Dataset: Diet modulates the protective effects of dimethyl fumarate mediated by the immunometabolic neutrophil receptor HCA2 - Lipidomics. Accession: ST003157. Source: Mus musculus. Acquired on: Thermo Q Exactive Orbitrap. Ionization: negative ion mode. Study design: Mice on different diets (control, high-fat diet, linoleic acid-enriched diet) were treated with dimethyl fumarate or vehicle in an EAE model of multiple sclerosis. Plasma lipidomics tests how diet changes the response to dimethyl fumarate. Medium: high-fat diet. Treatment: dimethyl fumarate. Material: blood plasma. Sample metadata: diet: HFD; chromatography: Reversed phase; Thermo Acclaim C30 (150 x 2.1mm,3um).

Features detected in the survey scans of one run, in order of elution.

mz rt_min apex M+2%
283.264 3.99 1.4e7 -
2138.442 3.99 5.4e6 78
1683.074 3.99 3.6e6 54
582.377 3.99 3.4e6 -
612.388 3.99 2.6e6 -
2206.430 3.99 1.7e6 89
2274.413 3.99 1.0e6 64
1105.742 3.99 9.6e5 -
1135.750 3.99 7.8e5 -
1082.697 3.99 7.8e5 -
538.314 4.05 1.1e7 -
1159.712 4.05 6.0e6 26
594.377 4.05 4.7e6 -
534.356 4.05 3.3e6 -
568.314 4.05 1.6e6 -
1118.740 4.05 1.4e6 -
1751.060 4.05 1.2e6 66
303.232 4.05 1.2e6 -
1117.740 4.05 1.1e6 -
558.332 4.05 7.9e5 -
480.309 4.08 1.6e7 5
636.349 4.08 3.8e6 -
1003.673 4.08 3.3e6 15
1227.698 4.08 2.1e6 23
704.336 4.14 1.3e6 -
1295.685 4.14 7.9e5 -
583.257 4.29 8.8e5 9
582.378 4.37 2.1e6 6
522.357 4.37 1.5e6 5
477.305 4.65 1.9e6 4
655.423 4.68 1.3e6 11
449.364 4.70 8.2e5 5
596.394 4.82 1.3e6 6
536.373 4.82 1.1e6 5
577.318 5.01 9.6e5 -
465.304 5.03 9.0e7 3
533.291 5.03 3.9e6 7
953.598 5.03 3.3e6 28
1021.586 5.03 1.1e6 -
931.617 5.03 9.8e5 -
